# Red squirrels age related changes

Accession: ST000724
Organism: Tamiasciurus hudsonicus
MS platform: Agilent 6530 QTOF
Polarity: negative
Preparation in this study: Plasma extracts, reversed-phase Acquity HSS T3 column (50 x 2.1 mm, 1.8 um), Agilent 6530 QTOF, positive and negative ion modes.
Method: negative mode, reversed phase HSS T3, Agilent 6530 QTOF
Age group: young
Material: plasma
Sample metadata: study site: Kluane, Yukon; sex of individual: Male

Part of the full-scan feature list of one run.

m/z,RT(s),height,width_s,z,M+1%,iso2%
247.028,223,6.7e3,8,-,-,-
273.066,223,5.4e3,11,-,-,-
335.043,223,2.0e3,5,1,23,-
382.101,224,4.4e3,5,-,-,-
339.063,224,2.6e3,6,-,-,-
363.109,224,2.6e3,7,-,-,-
333.040,224,2.1e3,5,-,-,-
239.010,225,3.8e3,10,-,-,-
215.033,225,1.9e3,11,-,-,-
385.093,226,3.3e3,5,-,-,-
375.179,226,2.5e3,7,-,-,-
207.051,226,2.3e3,9,-,-,-
197.025,229,1.9e3,6,-,-,-
373.092,229,2.4e3,8,1,18,34
169.050,230,1.8e3,4,-,-,-
343.989,232,2.3e3,13,-,-,-
324.004,232,1.9e3,8,-,-,-
160.841,233,7.0e3,7,-,-,-
162.838,233,6.6e3,8,-,-,-
164.835,233,1.9e3,9,-,-,-
592.215,234,3.2e3,4,-,-,-
306.921,234,1.8e3,6,-,-,-
261.008,235,3.4e3,8,-,-,-
307.912,235,3.0e3,4,-,-,-
249.038,235,5.0e3,14,-,-,-
305.915,235,4.4e3,5,-,-,-
383.119,235,2.0e3,9,-,-,-
363.107,236,3.3e3,3,1,22,-
295.046,237,1.9e3,17,-,-,-
400.162,237,1.7e3,4,-,-,-
218.104,237,1.0e4,4,1,16,-
254.081,237,5.8e3,4,1,16,29
504.173,237,3.9e3,4,1,32,-
264.110,237,2.5e3,4,-,-,-
422.115,238,5.4e3,3,1,23,-
247.028,238,2.3e3,11,-,-,-
511.056,238,3.3e3,5,1,29,-
198.988,239,3.3e3,14,-,-,-
489.077,239,8.1e3,4,-,-,-
365.007,241,1.8e3,18,-,-,-
157.065,242,2.0e3,7,-,-,-
343.021,243,5.9e3,17,-,-,-
375.032,243,3.6e3,13,1,18,-
224.054,243,1.7e3,4,-,-,-
374.958,243,2.5e3,17,-,-,-
230.996,244,1.8e3,7,-,-,-
409.927,244,9.1e3,13,-,-,-
321.038,245,5.5e3,15,1,19,-
445.903,245,3.9e3,12,-,-,-
343.096,245,2.0e3,6,-,-,-
383.030,245,4.6e3,14,-,-,-
615.095,245,3.6e3,13,1,31,17
113.021,245,3.0e3,13,-,-,-
405.012,245,2.0e3,16,-,-,-
609.080,246,4.6e3,8,1,23,12
175.024,246,4.0e3,15,-,-,-
625.051,246,2.9e3,5,1,36,-
261.004,246,1.9e3,7,-,-,-
384.991,246,1.9e3,15,-,-,-
917.131,246,1.7e3,8,1,53,19
901.164,246,8.9e3,5,1,42,18
624.043,246,2.8e3,6,-,-,-
109.030,246,2.8e3,6,-,-,-
308.050,247,4.5e3,15,-,-,-
323.034,247,2.4e3,15,-,-,-
411.924,247,5.5e3,14,-,-,-
369.014,247,3.8e3,16,1,13,-
447.901,247,3.2e3,12,-,-,-
345.019,248,2.1e3,18,-,-,-
191.020,248,1.7e3,8,-,-,-
257.819,248,3.7e3,8,-,-,-
255.822,249,4.4e3,5,-,-,-
160.841,249,9.9e3,26,-,-,-
162.838,249,8.8e3,26,-,-,-
137.024,249,3.2e3,6,-,-,-
164.835,249,2.9e3,16,-,-,-
224.055,251,1.8e3,5,-,-,-
180.973,251,1.7e3,17,-,-,-
291.133,252,3.2e3,6,1,22,-
281.106,252,1.9e3,6,-,-,-
186.055,252,1.1e4,6,1,18,-
245.129,252,9.1e3,6,1,20,-
197.023,253,1.8e3,15,-,-,-
164.070,256,2.0e3,5,-,-,-
247.028,256,1.0e4,7,1,14,9
157.050,257,2.1e3,5,-,-,-
178.977,257,1.8e3,21,-,-,-
343.103,257,4.9e3,5,1,19,-
337.054,261,5.7e3,11,1,16,-
327.025,261,2.7e3,11,1,20,-
305.040,261,2.1e3,11,-,-,-
295.046,264,2.1e3,8,-,-,-
187.057,265,2.0e3,3,-,-,-
282.106,267,2.3e3,6,-,-,-
254.928,267,3.4e3,8,-,-,-
343.074,267,1.7e3,4,-,-,-
592.215,268,4.8e3,5,1,35,-
349.087,268,2.3e3,7,-,-,-
291.894,268,2.1e3,8,-,-,-
256.928,268,2.4e3,7,-,-,-
187.014,269,6.8e3,10,-,-,-
145.042,269,4.0e3,5,-,-,-
275.104,269,2.8e3,6,1,18,-
289.898,269,2.1e3,9,-,-,-
131.061,270,4.3e3,9,-,-,-
189.011,271,2.6e3,10,-,-,-
265.032,272,2.0e3,10,-,-,-
153.020,273,3.3e3,18,-,-,-
223.109,274,2.7e3,6,1,24,-
278.017,275,2.2e3,6,-,-,-
163.040,277,1.7e3,21,-,-,-
310.984,277,1.8e3,16,-,-,-
384.131,279,1.9e3,5,1,32,-
258.994,279,1.7e3,9,-,-,-
174.955,280,5.2e3,43,-,-,-
259.129,283,7.7e3,11,1,16,-
131.071,283,7.2e3,7,-,-,-
203.002,285,2.2e3,7,-,-,-
138.056,286,3.8e3,8,1,18,-
182.046,286,2.2e3,9,-,-,-
177.054,286,1.9e3,6,-,-,-
109.066,287,3.5e3,5,-,-,-
151.040,288,3.4e3,9,-,-,-
401.109,289,2.7e3,5,1,22,-
259.011,290,2.5e3,13,-,-,-
187.014,290,4.7e3,8,-,-,-
158.081,290,3.6e3,7,-,-,-
243.135,290,1.9e3,13,-,-,-
255.822,291,6.2e3,11,-,-,-
245.002,291,4.2e3,7,-,-,-
257.819,291,6.0e3,10,1,9,-
398.082,291,1.8e3,10,1,29,-
281.100,292,8.2e3,7,-,-,-
313.093,292,2.3e3,6,1,32,-
398.904,292,1.9e3,9,-,-,-
291.894,292,4.0e3,8,-,-,-
444.036,292,2.0e3,7,-,-,-
482.141,292,1.9e3,7,1,32,-
289.897,293,3.9e3,10,-,-,-
176.064,293,2.4e3,13,-,-,-
147.066,293,2.2e3,8,-,-,-
259.816,293,2.0e3,10,-,-,-
305.920,294,1.7e3,9,-,-,-
331.099,294,3.8e3,9,-,-,-
531.135,294,2.8e3,7,1,27,-
308.113,295,1.2e4,8,1,20,5
134.061,295,7.9e3,8,1,11,-
342.887,295,5.2e3,8,1,12,-
199.805,295,4.2e3,7,-,-,-
376.101,295,1.8e3,9,-,-,-
197.807,295,9.7e3,6,-,-,-
580.131,295,2.7e3,6,1,35,-
236.009,296,9.1e3,9,1,13,33
195.810,296,7.0e3,7,-,-,-
303.924,296,2.8e3,10,-,-,-
392.066,296,1.9e3,9,-,-,-
758.301,296,1.7e3,4,1,39,-
437.049,296,1.8e3,5,-,-,-
308.009,296,1.8e3,11,-,-,-
488.141,298,1.9e3,12,-,-,-
164.836,299,2.5e3,17,-,-,-
606.231,300,2.7e3,5,1,37,-
287.023,301,2.3e3,8,-,-,-
400.187,301,5.2e3,5,1,26,-
461.185,302,2.8e3,8,1,26,22
343.105,303,1.9e3,6,-,-,-
188.035,303,1.9e3,9,-,-,-
121.029,304,7.6e3,5,1,11,-
151.040,304,2.6e3,5,-,-,-
203.082,308,2.5e3,5,1,20,-
273.007,309,7.6e3,23,-,-,-
137.024,310,1.2e4,11,1,10,-
293.114,311,6.2e3,10,1,20,-
355.065,312,2.7e3,5,1,10,-
207.836,314,1.7e3,26,-,-,-
257.073,316,1.8e3,6,-,-,-
252.086,319,1.8e3,5,-,-,-
197.027,320,1.9e3,15,-,-,-
259.108,321,4.2e3,5,1,28,-
205.839,321,1.9e3,27,-,-,-
261.103,321,6.4e3,5,1,19,11
107.050,322,2.2e3,7,-,-,-
555.244,322,3.9e3,5,1,30,-
151.039,322,3.2e3,8,-,-,-
175.097,325,4.4e3,6,-,-,-
207.051,325,2.5e3,233,-,-,-
230.103,326,2.1e3,9,1,18,-
262.910,327,3.8e3,7,-,-,-
194.996,327,9.4e3,6,1,9,-
297.064,327,8.9e3,5,1,19,-
197.017,327,4.8e3,6,-,-,-
204.034,327,2.0e3,5,-,-,-
131.071,328,3.7e3,6,-,-,-
261.902,328,3.2e3,7,-,-,-
359.035,328,2.5e3,4,-,-,-
264.907,328,2.5e3,7,-,-,-
263.902,328,2.3e3,8,-,-,-
266.995,328,3.0e3,8,-,-,-
163.039,330,4.7e3,12,-,-,-
203.091,331,2.2e3,9,-,-,-
